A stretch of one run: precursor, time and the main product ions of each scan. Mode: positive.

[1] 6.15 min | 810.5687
# Peak m/z	I(rel)
89.057	16.1
131.079	15.4
132.842	15.1
133.087	18.8
147.082	29.8
163.113	17.8
244.065	20.2
269.170	17.8
447.825	14.0
489.283	15.4
561.814	15.1
618.806	21.6
654.272	15.4
665.304	14.0
725.409	14.0
727.485	16.4
729.401	15.1
733.241	16.4
744.966	15.8
786.162	18.2
793.540	18.8
810.561	100.0

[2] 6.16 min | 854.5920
# Peak m/z	I(rel)
113.057	20.4
133.084	19.4
135.078	18.5
167.107	20.4
177.106	18.1
189.129	19.0
226.952	20.8
247.204	21.8
273.955	17.1
289.246	19.4
291.235	17.1
346.165	18.1
378.862	19.0
425.174	17.6
616.768	22.2
628.852	16.7
645.743	20.8
740.182	19.0
757.380	16.2
851.190	21.3
854.585	100.0

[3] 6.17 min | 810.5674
# Peak m/z	I(rel)
133.090	12.4
144.946	10.7
165.091	27.3
179.108	10.0
190.022	10.3
193.126	11.6
199.090	10.3
221.143	9.8
247.200	27.7
271.211	9.8
279.201	9.4
291.232	13.8
397.240	10.0
538.014	9.8
683.085	10.3
729.436	10.3
756.800	9.8
768.462	11.6
770.113	9.8
793.524	9.6
800.647	9.6
810.557	100.0

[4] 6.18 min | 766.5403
# Peak m/z	I(rel)
97.063	9.3
108.966	10.2
121.064	9.3
148.083	8.9
158.966	10.0
177.115	10.4
220.933	9.1
221.150	9.6
226.956	11.3
247.202	23.1
271.211	10.4
419.233	9.6
641.320	11.0
650.841	11.5
651.145	11.9
665.524	10.2
683.215	10.4
685.373	9.8
727.846	11.0
749.504	13.2
751.488	9.8
766.534	100.0

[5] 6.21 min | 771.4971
# Peak m/z	I(rel)
767.549	0.8
768.531	0.5
771.488	100.0

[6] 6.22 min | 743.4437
# Peak m/z	I(rel)
167.009	6.7
177.111	8.0
233.070	6.3
291.229	6.7
306.142	8.9
529.339	6.5
531.782	6.5
555.797	7.6
562.432	9.0
597.298	9.0
604.787	7.4
610.980	8.0
616.808	6.9
681.390	6.3
739.455	5.8
740.481	6.3
743.434	100.0

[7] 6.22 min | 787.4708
# Peak m/z	I(rel)
158.958	6.6
180.991	6.6
189.047	6.2
220.942	9.1
226.953	8.2
247.202	6.9
277.109	8.0
319.104	7.8
414.864	9.3
505.250	6.8
506.755	7.1
574.885	10.0
610.763	6.4
641.129	6.8
669.262	6.9
678.769	6.4
679.179	7.3
726.859	7.7
727.440	8.2
743.428	7.1
750.397	7.1
787.460	100.0

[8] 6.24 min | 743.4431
# Peak m/z	I(rel)
191.143	7.3
226.944	7.5
233.082	8.3
270.985	8.4
277.089	6.4
280.896	8.4
327.222	8.6
469.329	6.4
621.735	9.0
654.766	9.0
678.722	7.5
695.048	7.5
699.405	5.3
700.362	7.2
700.410	8.4
727.126	8.4
740.458	8.6
741.456	9.7
743.436	100.0

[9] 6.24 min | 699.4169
# Peak m/z	I(rel)
133.083	76.6
147.111	82.8
155.008	62.5
158.968	100.0
189.044	70.3
226.947	82.8
288.921	64.0
322.112	65.6
362.808	76.6
430.917	73.4
507.731	70.3
523.298	70.3
551.657	68.8
579.767	65.6
605.457	64.0
611.362	70.3
624.801	79.6
636.892	67.2
652.751	78.1
654.195	89.1
655.365	67.2
697.447	100.0

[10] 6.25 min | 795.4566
# Peak m/z	I(rel)
200.954	7.9
211.128	7.9
217.075	8.8
219.120	7.9
224.879	7.9
226.946	8.8
279.167	8.1
291.249	7.7
347.192	7.5
423.309	8.1
474.330	7.3
481.181	7.5
575.038	7.7
585.257	7.9
682.751	7.0
686.918	10.2
712.704	7.2
727.461	100.0
727.561	14.0
728.462	48.3
729.466	9.1
793.537	21.8

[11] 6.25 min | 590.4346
# Peak m/z	I(rel)
131.072	37.7
167.107	33.6
169.016	38.5
177.109	33.6
200.948	36.9
211.137	38.5
235.140	39.4
243.120	46.7
249.212	32.8
291.238	37.7
301.137	35.2
302.147	36.1
323.181	37.7
343.191	38.5
347.151	34.4
365.132	43.4
380.851	35.2
395.211	34.4
454.865	36.1
472.749	41.0
573.395	45.9
574.404	100.0

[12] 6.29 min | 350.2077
# Peak m/z	I(rel)
100.994	57.3
115.040	78.0
129.034	57.3
152.057	48.8
160.072	64.6
205.094	64.6
227.102	63.4
231.905	48.8
233.067	100.0
238.113	53.6
240.113	63.4
251.084	91.4
277.101	65.9
278.108	53.6
278.137	51.2
279.141	47.6
282.917	54.9
291.029	63.4
308.892	47.6
328.691	71.9
329.183	61.0
335.179	48.8

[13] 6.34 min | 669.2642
# Peak m/z	I(rel)
194.939	4.2
355.240	4.1
404.459	3.7
468.148	4.6
509.256	4.8
518.194	6.4
534.246	4.1
536.201	4.6
536.241	4.3
537.248	4.6
539.214	7.7
540.227	5.3
553.245	15.3
554.250	15.9
555.245	9.0
565.240	7.7
567.222	24.6
568.219	6.1
582.244	50.9
583.256	19.7
667.240	4.1
669.256	100.0

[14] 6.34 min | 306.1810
# Peak m/z	I(rel)
160.059	7.2
163.148	7.6
174.073	8.3
182.077	8.7
189.041	5.5
196.092	9.9
211.056	7.2
212.240	8.5
227.084	6.6
233.066	8.3
236.908	7.0
259.191	7.6
264.129	7.2
303.165	8.1
304.254	8.1
306.177	100.0

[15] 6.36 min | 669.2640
# Peak m/z	I(rel)
288.917	3.0
511.230	5.8
517.183	2.9
523.237	3.6
524.238	3.0
533.216	4.2
535.195	3.0
539.226	7.7
540.231	2.9
553.246	21.8
554.246	15.1
555.257	4.1
565.236	4.4
567.224	19.8
568.225	9.3
582.248	49.9
583.251	14.2
584.248	3.2
609.239	4.5
654.239	4.6
667.233	3.8
669.254	100.0

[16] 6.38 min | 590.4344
# Peak m/z	I(rel)
133.083	11.6
165.092	6.4
166.092	5.2
170.092	6.4
177.110	17.4
221.136	7.9
231.914	5.1
247.206	9.0
265.164	7.3
287.151	8.7
291.233	19.4
335.256	12.1
336.257	7.2
447.254	11.1
469.238	5.9
485.347	5.1
529.370	6.8
537.479	5.3
573.400	85.3
574.403	27.6
575.402	6.1
590.426	100.0

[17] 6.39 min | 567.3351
# Peak m/z	I(rel)
158.961	7.8
182.865	9.0
214.916	11.7
223.071	8.6
226.943	9.2
249.115	8.6
265.165	8.6
278.915	10.2
312.213	8.4
313.274	15.2
333.883	11.1
337.095	8.0
492.400	8.0
506.123	8.2
507.543	8.8
537.243	9.0
548.241	8.2
550.218	8.4
551.512	9.2
564.771	9.2
565.242	12.9
567.329	100.0

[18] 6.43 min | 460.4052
# Peak m/z	I(rel)
105.052	4.4
131.068	4.8
171.063	6.5
186.087	4.8
226.955	4.3
243.064	5.5
261.094	5.2
296.188	5.5
308.888	4.6
348.729	4.9
376.205	5.9
377.194	17.4
392.204	4.4
419.185	4.7
420.191	4.5
430.204	4.7
441.318	4.5
452.292	5.3
454.547	4.4
458.071	4.4
458.165	4.5
460.401	100.0

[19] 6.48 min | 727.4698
# Peak m/z	I(rel)
189.049	12.3
215.100	13.7
234.111	21.3
288.162	14.6
342.999	10.9
365.128	14.9
369.805	11.8
380.187	12.6
383.229	14.9
386.860	11.2
517.314	11.8
612.359	98.9
613.369	25.2
614.375	12.3
620.762	12.3
622.266	12.6
653.406	12.6
675.314	16.8
685.056	11.2
718.292	11.2
725.152	11.2
725.442	100.0

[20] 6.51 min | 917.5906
# Peak m/z	I(rel)
136.077	60.9
247.011	55.1
334.145	65.2
466.921	59.4
471.245	50.7
511.150	66.7
547.728	59.4
548.259	53.6
565.958	100.0
575.429	53.6
617.035	63.8
635.968	53.6
637.882	53.6
660.937	56.5
677.742	59.4
788.691	55.1
789.984	43.5
790.990	50.7
794.739	71.0
813.866	56.5
867.636	52.2
917.591	50.7

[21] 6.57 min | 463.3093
# Peak m/z	I(rel)
177.111	3.5
199.152	4.4
233.185	3.5
243.974	3.6
258.083	3.2
277.099	3.6
294.109	3.7
325.901	3.1
337.164	3.3
378.130	3.7
379.158	3.1
381.115	3.5
424.157	3.2
426.233	3.4
430.530	4.0
431.281	3.8
433.176	3.2
441.341	3.3
443.833	3.2
446.482	4.6
460.388	13.0
463.304	100.0

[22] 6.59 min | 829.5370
# Peak m/z	I(rel)
107.081	6.9
226.957	6.7
273.151	6.7
278.964	7.3
286.193	7.2
369.235	7.2
412.220	6.4
577.249	7.0
612.381	6.5
614.925	6.5
665.092	6.7
676.230	9.5
687.872	7.0
695.152	7.0
708.358	8.2
714.659	11.9
726.273	6.9
765.493	12.2
826.491	53.3
826.593	6.7
827.494	15.8
829.526	100.0

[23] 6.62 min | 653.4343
# Peak m/z	I(rel)
226.949	100.0
243.021	44.7
287.141	51.8
291.117	50.6
301.179	51.8
302.150	47.0
314.150	49.4
346.173	52.9
441.300	43.5
528.089	44.7
610.070	41.1
649.333	41.1
649.429	40.0
650.456	61.2
650.754	48.2
651.114	42.3
651.395	43.5

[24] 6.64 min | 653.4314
# Peak m/z	I(rel)
120.078	6.5
145.059	5.9
145.959	7.7
184.099	6.2
272.944	6.1
315.153	6.4
336.967	8.9
339.023	5.7
375.241	5.4
378.959	5.4
380.852	5.4
409.233	5.6
469.144	7.1
474.773	5.4
475.189	6.5
518.814	5.6
561.385	6.2
588.604	5.9
650.455	7.3
651.227	6.4
651.416	8.3
653.424	100.0

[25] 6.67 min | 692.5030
# Peak m/z	I(rel)
115.082	76.7
134.090	71.7
165.088	100.0
177.122	71.7
261.223	75.0
262.924	80.0
283.949	100.0
285.111	70.0
311.939	78.3
401.220	71.7
419.207	75.0
424.892	70.0
432.287	83.3
505.908	85.0
578.207	71.7
598.646	73.3
613.560	73.3
616.141	73.3
646.957	76.7
648.006	76.7
648.411	78.3
652.995	88.4

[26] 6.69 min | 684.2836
# Peak m/z	I(rel)
511.241	16.5
521.210	7.7
522.232	9.4
523.227	8.1
533.218	16.2
535.206	10.1
539.233	17.2
540.238	9.8
550.218	8.7
552.232	8.1
553.245	57.8
554.251	30.9
555.261	17.0
556.260	8.3
557.253	7.8
565.241	11.5
567.222	48.9
568.226	53.0
582.248	100.0
583.254	61.3
584.249	8.3
594.207	10.9

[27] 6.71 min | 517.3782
# Peak m/z	I(rel)
224.951	8.4
226.963	10.5
263.131	7.5
309.273	9.2
327.146	10.0
335.085	7.3
352.818	10.5
385.181	5.6
401.180	8.4
401.228	10.3
417.243	6.9
436.036	8.6
454.169	8.2
475.003	7.3
475.307	9.8
479.150	6.9
480.104	10.3
480.475	7.1
498.323	8.4
498.487	6.7
515.312	7.7
517.371	100.0

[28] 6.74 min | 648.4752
# Peak m/z	I(rel)
140.999	47.8
158.966	56.7
227.129	42.2
253.152	41.1
261.210	46.7
293.161	61.1
302.185	41.1
316.858	45.6
353.221	53.3
361.279	55.6
366.266	40.0
370.073	44.4
455.344	70.0
535.878	48.9
545.369	43.3
556.787	53.3
572.830	41.1
574.870	41.1
586.322	46.7
631.427	50.0
632.441	46.7
648.470	100.0

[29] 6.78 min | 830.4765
# Peak m/z	I(rel)
187.063	2.6
353.149	4.1
357.894	2.3
374.701	2.2
452.213	8.2
452.258	2.4
470.220	3.4
558.113	2.1
646.334	3.5
647.349	3.0
651.356	3.1
687.722	2.2
692.349	2.7
697.395	2.4
711.785	2.4
713.391	3.5
714.389	3.2
731.406	5.7
732.394	2.6
742.757	2.4
827.997	2.2
830.465	100.0

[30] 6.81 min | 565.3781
# Peak m/z	I(rel)
60.923	3.1
155.065	4.1
183.107	4.0
186.106	5.7
187.092	2.7
199.094	3.0
226.948	3.9
228.141	3.1
229.161	2.7
263.123	2.7
292.919	3.0
295.110	2.8
313.262	5.2
314.136	3.0
362.942	3.0
377.770	2.8
430.926	5.4
511.938	3.6
521.287	3.2
557.685	2.8
563.366	3.6
565.372	100.0

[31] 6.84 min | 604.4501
# Peak m/z	I(rel)
127.035	45.5
133.083	46.6
156.990	42.0
226.958	68.2
267.165	50.0
269.317	60.2
305.244	40.9
386.707	68.2
396.950	59.1
437.204	65.9
440.335	44.3
508.822	47.7
529.480	47.7
561.267	39.8
587.373	48.9
587.417	100.0
588.418	35.2
601.534	53.4
604.442	68.2

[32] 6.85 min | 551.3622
# Peak m/z	I(rel)
122.996	4.4
159.119	4.3
162.940	3.9
222.115	4.6
264.884	4.6
269.124	4.6
270.897	4.0
279.211	4.2
282.904	5.0
292.906	3.9
294.936	4.5
306.142	4.3
312.794	4.5
326.718	3.9
421.816	3.9
473.707	3.9
474.782	4.7
481.278	3.9
508.490	5.9
512.821	4.7
532.388	5.1
551.355	100.0

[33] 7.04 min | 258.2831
# Peak m/z	I(rel)
100.112	5.8
111.083	8.2
119.077	6.7
122.058	6.5
131.013	5.8
139.016	5.7
145.100	7.6
155.123	5.8
177.949	5.5
188.019	6.8
188.989	6.3
189.159	5.4
192.022	5.4
207.168	6.8
214.928	5.7
223.132	9.2
239.242	5.8
240.157	6.0
240.268	6.4
241.160	8.3
256.275	9.2
258.279	100.0

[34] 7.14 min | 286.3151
# Peak m/z	I(rel)
111.114	19.1
194.198	16.0
201.092	16.4
209.930	16.4
217.139	23.7
229.031	20.6
253.770	19.5
259.890	16.0
260.097	17.9
266.161	17.9
267.211	15.7
268.304	32.1
270.314	16.4
284.296	52.3
284.330	100.0

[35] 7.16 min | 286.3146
# Peak m/z	I(rel)
90.974	1.9
118.936	1.5
133.104	1.6
164.131	1.9
171.103	1.6
179.076	1.8
204.081	1.7
217.113	1.5
220.949	1.5
229.218	1.9
243.006	2.2
245.940	1.6
256.201	1.7
260.099	1.6
267.159	1.6
268.263	1.5
268.290	2.1
269.118	1.9
271.201	1.7
284.292	1.7
284.330	11.5
286.311	100.0

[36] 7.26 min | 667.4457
# Peak m/z	I(rel)
175.961	13.6
291.925	8.5
334.181	10.5
349.863	8.3
350.191	8.1
358.164	8.1
379.920	7.9
381.274	9.7
450.812	9.7
452.808	8.1
531.846	8.3
554.765	8.3
588.463	10.1
589.308	8.1
591.954	9.5
608.404	8.7
648.491	8.1
650.287	8.5
654.144	9.3
664.465	10.1
665.899	8.1
667.440	100.0

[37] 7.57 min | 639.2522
# Peak m/z	I(rel)
227.960	7.5
242.020	6.2
284.909	6.1
441.856	6.1
467.369	6.1
470.381	6.1
479.197	6.5
493.225	9.4
494.229	8.0
494.279	6.1
504.207	6.6
508.238	6.5
524.248	6.0
536.242	9.4
552.229	25.1
553.239	10.1
554.249	6.2
565.207	6.5
591.479	6.4
612.249	6.0
637.208	6.1
639.247	100.0

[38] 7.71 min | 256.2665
# Peak m/z	I(rel)
81.916	3.6
95.085	3.6
102.091	3.5
113.057	3.9
116.107	3.5
121.096	3.9
128.107	4.7
149.136	4.9
151.114	3.4
186.924	3.5
188.985	3.5
189.154	4.2
189.998	3.9
191.176	3.3
198.939	3.8
207.183	3.5
214.914	4.5
220.910	4.1
236.865	3.5
239.141	3.5
243.059	3.9
256.264	100.0

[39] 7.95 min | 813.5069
# Peak m/z	I(rel)
201.112	6.8
291.197	8.4
313.266	8.1
315.110	8.8
353.263	10.6
357.153	14.2
373.102	7.9
385.116	7.2
427.162	8.9
429.181	8.3
445.170	34.6
446.172	9.3
481.302	8.4
582.292	14.8
591.493	12.9
592.503	12.3
599.301	12.6
600.297	10.1
625.356	8.4
626.358	9.5
811.480	7.1
813.497	100.0

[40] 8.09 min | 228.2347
# Peak m/z	I(rel)
90.974	4.3
98.129	4.5
100.942	4.2
104.924	4.4
111.118	4.3
128.953	4.3
131.002	6.9
140.147	4.1
145.932	5.4
147.950	5.2
149.133	4.6
163.942	5.8
184.097	4.3
186.956	4.4
187.103	4.0
195.137	4.6
210.220	5.5
217.864	4.0
228.232	100.0

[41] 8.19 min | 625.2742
# Peak m/z	I(rel)
421.237	2.7
451.212	6.9
452.215	3.2
465.229	5.7
466.240	6.7
492.214	3.0
493.221	3.7
493.260	6.2
494.263	3.4
503.240	4.2
504.242	4.6
521.251	4.1
522.256	4.5
523.326	2.8
526.251	2.8
538.255	9.0
539.254	7.1
547.237	2.8
565.245	11.3
566.247	3.9
567.259	2.9
625.267	100.0

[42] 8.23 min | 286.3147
# Peak m/z	I(rel)
115.072	5.5
141.166	7.3
169.197	5.0
220.932	8.4
225.898	4.0
238.064	4.5
242.919	5.2
243.232	6.8
257.010	5.3
264.058	5.0
268.302	4.3
270.327	4.9
284.255	6.1
284.294	19.4
284.335	4.5
286.312	100.0

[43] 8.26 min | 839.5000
# Peak m/z	I(rel)
158.963	8.7
217.089	9.7
226.950	16.6
244.933	9.0
258.067	7.3
270.980	6.8
272.990	8.7
294.898	9.4
405.140	7.0
469.182	7.7
561.243	7.0
562.295	9.9
566.883	10.4
576.465	7.2
583.253	33.1
584.251	16.7
584.299	8.2
585.260	10.6
633.456	8.0
702.813	8.4
734.890	9.6
839.490	100.0

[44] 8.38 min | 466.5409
# Peak m/z	I(rel)
140.071	77.0
149.080	65.6
228.270	72.1
232.126	83.6
242.286	100.0
254.121	77.0
265.973	63.9
301.731	72.1
317.258	73.7
344.878	57.4
388.894	57.4
402.883	81.9
405.184	60.7
443.191	95.1
448.360	72.1
449.823	65.6
463.277	75.4

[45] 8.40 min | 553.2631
# Peak m/z	I(rel)
115.964	3.5
142.934	3.6
217.961	4.0
232.029	3.5
264.123	3.8
269.094	4.0
271.280	4.2
352.889	3.5
362.975	4.4
405.196	3.6
415.066	3.5
419.185	4.3
443.263	3.5
449.769	3.7
489.336	3.6
533.380	3.5
550.265	3.7
550.632	6.3
551.342	5.4
551.405	4.8
551.510	4.9
553.255	100.0

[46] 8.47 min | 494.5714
# Peak m/z	I(rel)
99.885	4.2
135.000	3.3
220.939	4.7
226.954	3.3
228.228	4.0
242.285	3.7
243.288	3.3
243.947	3.2
285.172	3.2
288.927	11.7
289.937	4.3
291.919	4.4
373.212	4.1
405.180	3.7
408.866	3.6
411.111	4.4
424.897	4.0
433.828	4.1
460.767	3.5
465.912	3.6
492.551	3.9
494.566	100.0

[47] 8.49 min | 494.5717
# Peak m/z	I(rel)
212.946	4.6
220.944	5.3
226.949	6.8
242.290	3.5
257.240	4.1
280.126	5.1
284.288	4.2
288.923	14.0
302.109	5.6
336.164	3.5
356.920	3.2
360.901	3.8
419.054	4.2
429.144	3.6
431.766	3.9
451.294	3.4
461.229	4.2
475.077	4.3
486.009	4.7
490.878	4.5
491.303	4.4
494.564	100.0

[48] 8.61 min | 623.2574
# Peak m/z	I(rel)
158.967	9.5
205.088	6.2
227.246	6.1
267.094	7.0
310.899	7.6
418.903	7.6
477.234	6.2
491.207	10.3
501.223	15.0
502.225	14.6
519.236	32.1
520.248	7.3
524.239	9.7
534.230	5.9
536.237	7.6
537.246	9.9
545.244	6.3
563.227	7.6
595.480	7.6
603.481	6.6
619.871	8.4
623.248	100.0

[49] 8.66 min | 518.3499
# Peak m/z	I(rel)
225.261	7.2
226.955	6.8
246.856	7.2
254.149	7.4
305.912	6.4
306.379	7.7
327.932	6.8
371.239	8.6
399.870	11.4
423.282	6.8
465.775	9.4
476.497	7.7
498.501	8.3
507.360	7.9
507.845	8.1
508.598	8.8
515.351	33.1
515.392	26.7
516.370	9.7
516.399	9.0
516.466	8.3
518.344	100.0

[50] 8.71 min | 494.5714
# Peak m/z	I(rel)
197.108	3.7
220.165	3.2
226.951	7.6
239.147	3.3
242.282	4.9
259.029	3.3
288.924	9.4
290.930	3.4
294.937	3.6
298.158	4.2
309.050	3.7
337.172	3.1
367.281	3.2
406.172	3.2
429.875	3.1
451.276	4.7
452.296	3.2
453.293	3.2
483.347	4.2
485.343	3.3
485.844	3.3
494.567	100.0

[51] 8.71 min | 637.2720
# Peak m/z	I(rel)
47.073	10.7
226.951	22.5
288.922	10.5
298.877	10.3
418.863	11.4
430.920	15.5
465.213	11.2
491.239	26.3
492.258	22.3
501.242	16.4
505.278	10.7
534.209	10.5
539.069	11.2
550.258	67.2
551.258	20.1
552.272	16.2
563.225	17.5
564.224	19.7
569.327	11.4
570.852	12.3
634.426	13.6
637.267	100.0

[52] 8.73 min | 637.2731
# Peak m/z	I(rel)
226.952	5.5
288.918	3.4
362.926	5.2
447.232	3.4
484.221	3.3
491.244	11.6
492.247	10.1
498.906	4.6
501.234	10.3
502.227	12.5
505.265	4.4
506.254	3.2
535.332	3.6
547.228	3.6
549.240	3.3
550.258	44.8
550.854	3.5
551.258	12.3
555.151	3.6
563.237	11.7
564.232	4.6
637.265	100.0

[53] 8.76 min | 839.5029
# Peak m/z	I(rel)
158.962	12.3
226.957	14.7
227.957	11.1
270.987	20.7
301.196	13.5
302.216	12.0
313.271	19.7
329.030	15.6
362.915	12.3
430.911	11.1
432.933	11.7
499.145	15.6
583.247	100.0
584.251	39.5
585.254	11.4
586.255	11.1
617.500	22.7
618.826	11.4
676.821	11.4
770.439	14.1
796.795	11.1
835.430	15.3

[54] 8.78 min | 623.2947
# Peak m/z	I(rel)
351.231	19.1
476.217	28.4
477.235	27.7
485.240	35.0
492.206	17.8
503.239	17.2
504.246	26.8
515.250	49.4
519.241	16.2
521.250	24.2
531.233	100.0
532.238	55.4
533.253	18.5
549.247	29.0
550.255	59.6
551.263	30.9
559.233	37.3
560.238	27.4
591.264	18.5
605.275	62.8
606.293	19.1
606.448	19.8

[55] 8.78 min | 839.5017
# Peak m/z	I(rel)
110.976	5.7
147.024	6.0
184.068	5.5
195.003	5.6
220.930	4.9
226.951	6.6
268.860	4.9
270.988	5.3
301.227	5.9
302.208	5.3
313.272	5.6
329.028	4.9
335.266	6.0
397.152	4.7
454.903	4.9
583.256	41.4
584.255	12.3
626.285	4.9
703.315	4.9
727.524	5.9
837.468	5.6
839.490	100.0

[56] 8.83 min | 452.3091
# Peak m/z	I(rel)
166.085	8.2
188.098	7.2
226.970	5.8
240.101	8.0
256.263	6.1
296.140	8.3
317.939	7.2
323.736	6.4
339.694	8.6
386.183	6.8
413.260	6.1
419.363	7.4
422.319	6.0
441.338	8.3
442.321	6.3
449.166	6.6
449.202	8.2
449.293	6.9
450.052	8.5
450.153	6.9
450.284	7.5
452.304	100.0

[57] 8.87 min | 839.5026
# Peak m/z	I(rel)
220.183	8.1
226.950	32.2
251.019	7.5
270.987	6.7
288.918	9.7
313.273	10.1
314.274	6.3
481.318	8.5
566.894	7.2
579.251	6.3
583.252	46.3
584.261	24.6
585.246	9.5
617.513	7.9
635.162	6.4
635.879	8.8
702.877	7.3
733.824	6.3
829.499	6.5
837.588	87.5
837.672	7.3
839.491	100.0

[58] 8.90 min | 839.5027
# Peak m/z	I(rel)
194.962	4.6
216.920	4.1
226.952	12.3
288.925	4.1
301.212	6.4
306.180	5.0
339.282	4.1
352.254	4.6
474.383	4.7
561.268	5.5
562.877	5.5
579.237	5.9
583.251	37.0
584.251	15.8
663.361	4.7
728.766	4.8
744.690	4.6
793.014	5.3
835.610	6.6
836.582	4.3
837.587	20.2
839.493	100.0

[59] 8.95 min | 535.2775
# Peak m/z	I(rel)
282.088	1.3
350.150	1.3
404.308	1.2
419.209	1.6
420.234	1.6
433.227	2.8
434.242	1.4
435.252	11.1
436.251	2.7
447.218	7.0
448.225	3.8
461.233	1.5
463.278	1.2
478.245	1.5
505.497	1.3
506.226	3.7
507.225	1.9
507.272	8.6
508.285	6.8
522.270	1.3
533.253	2.1
535.271	100.0

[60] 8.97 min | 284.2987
# Peak m/z	I(rel)
52.077	3.0
97.061	2.2
100.092	3.0
111.116	2.2
140.921	2.6
142.123	2.4
151.038	2.3
164.154	2.8
166.806	2.5
186.095	2.8
205.194	2.3
207.137	2.1
224.763	2.7
225.154	2.8
241.265	2.2
251.243	2.2
259.999	2.2
265.251	2.2
265.898	2.3
268.295	2.3
282.277	4.0
284.296	100.0

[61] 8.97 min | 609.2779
# Peak m/z	I(rel)
158.971	16.1
226.951	26.5
320.225	17.7
325.245	16.9
337.095	17.7
352.145	17.7
435.221	16.5
450.238	18.1
463.207	21.3
477.229	19.7
478.235	52.2
479.244	22.9
501.714	14.9
522.218	15.3
533.251	21.3
536.239	18.5
541.134	22.9
550.256	100.0
551.258	36.6
552.265	21.7
570.698	16.5
606.369	26.9

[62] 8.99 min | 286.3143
# Peak m/z	I(rel)
116.111	16.0
174.031	20.9
195.167	16.0
220.927	12.3
234.168	24.6
284.144	16.0
284.295	100.0

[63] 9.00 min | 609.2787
# Peak m/z	I(rel)
226.955	23.0
262.927	15.0
337.116	15.0
370.242	18.2
420.260	15.3
435.218	15.3
436.210	15.7
450.224	35.4
450.254	17.5
468.833	19.7
478.235	20.1
487.273	15.3
503.235	17.5
505.268	17.9
521.227	17.2
522.233	15.0
533.266	15.3
536.236	15.3
550.257	100.0
551.262	28.5
607.295	16.8
607.756	16.1

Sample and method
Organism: Cyanobacteria
Mass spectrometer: maXis
Preparation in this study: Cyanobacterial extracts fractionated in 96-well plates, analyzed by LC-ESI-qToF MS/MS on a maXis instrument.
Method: LC-ESI-qToF MS/MS, maXis
Data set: Cyanobacteria
Accession: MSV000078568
